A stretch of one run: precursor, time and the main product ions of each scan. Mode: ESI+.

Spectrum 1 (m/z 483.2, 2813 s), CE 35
| m/z | rel. int. |
|---|---|
| 189.1 | 24 |
| 217.1 | 40 |
| 235.2 | 100 |
| 379.0 | 14 |
| 396.2 | 47 |
| 397.3 | 60 |
| 437.2 | 13 |
| 438.8 | 20 |
| 464.6 | 25 |
| 465.4 | 29 |

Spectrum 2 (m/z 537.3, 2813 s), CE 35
| m/z | rel. int. |
|---|---|
| 218.2 | 25 |
| 235.1 | 27 |
| 236.1 | 22 |
| 254.2 | 34 |
| 493.0 | 19 |
| 496.0 | 100 |
| 501.8 | 19 |
| 513.2 | 22 |
| 518.6 | 27 |
| 519.3 | 38 |

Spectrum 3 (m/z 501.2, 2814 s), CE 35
| m/z | rel. int. |
|---|---|
| 209.1 | 54 |
| 253.2 | 24 |
| 254.2 | 18 |
| 416.5 | 9 |
| 421.1 | 5 |
| 448.8 | 7 |
| 456.8 | 26 |
| 458.3 | 100 |
| 484.2 | 25 |
| 491.2 | 6 |

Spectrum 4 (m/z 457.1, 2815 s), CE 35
| m/z | rel. int. |
|---|---|
| 289.0 | 59 |
| 295.1 | 8 |
| 304.9 | 8 |
| 309.2 | 5 |
| 330.8 | 5 |
| 395.2 | 9 |
| 413.2 | 100 |
| 421.2 | 7 |
| 439.2 | 68 |
| 448.9 | 7 |

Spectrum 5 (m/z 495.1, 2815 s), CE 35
| m/z | rel. int. |
|---|---|
| 409.1 | 5 |
| 451.1 | 100 |

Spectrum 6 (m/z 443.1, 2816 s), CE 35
| m/z | rel. int. |
|---|---|
| 149.0 | 10 |
| 150.0 | 6 |
| 167.1 | 4 |
| 177.0 | 15 |
| 177.9 | 14 |
| 195.0 | 100 |
| 196.0 | 99 |
| 358.0 | 4 |
| 426.0 | 9 |
| 435.8 | 3 |

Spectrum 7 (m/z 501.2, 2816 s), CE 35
| m/z | rel. int. |
|---|---|
| 209.1 | 39 |
| 236.1 | 4 |
| 253.1 | 24 |
| 254.2 | 13 |
| 421.0 | 5 |
| 440.4 | 6 |
| 456.7 | 18 |
| 457.7 | 8 |
| 458.4 | 100 |
| 484.0 | 15 |

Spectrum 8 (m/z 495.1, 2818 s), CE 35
| m/z | rel. int. |
|---|---|
| 451.1 | 100 |
| 477.3 | 3 |

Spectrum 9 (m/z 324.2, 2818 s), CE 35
| m/z | rel. int. |
|---|---|
| 212.1 | 3 |
| 268.1 | 100 |

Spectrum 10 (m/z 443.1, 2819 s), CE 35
| m/z | rel. int. |
|---|---|
| 148.9 | 3 |
| 150.0 | 5 |
| 168.1 | 4 |
| 176.9 | 7 |
| 178.0 | 11 |
| 195.0 | 84 |
| 196.0 | 100 |
| 238.0 | 3 |
| 408.0 | 9 |
| 426.1 | 7 |

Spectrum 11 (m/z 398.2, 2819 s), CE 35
| m/z | rel. int. |
|---|---|
| 177.1 | 3 |
| 194.9 | 13 |
| 266.2 | 6 |
| 275.2 | 8 |
| 293.2 | 9 |
| 362.1 | 9 |
| 380.1 | 100 |
| 381.1 | 3 |

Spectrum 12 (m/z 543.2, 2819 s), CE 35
| m/z | rel. int. |
|---|---|
| 259.2 | 9 |
| 294.7 | 8 |
| 384.6 | 9 |
| 456.4 | 9 |
| 457.3 | 12 |
| 481.3 | 8 |
| 489.1 | 10 |
| 499.4 | 100 |
| 506.9 | 12 |
| 525.0 | 79 |

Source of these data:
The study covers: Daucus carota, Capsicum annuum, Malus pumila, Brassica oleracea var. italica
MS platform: LTQ-FT (Thermo Fisher Scientific)
Sample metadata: organism: Daucus carota; tissue: root; isolate: KDRI2022_SE62_KP003
Title: LC-MS analysis of 15 vegetables and fruits
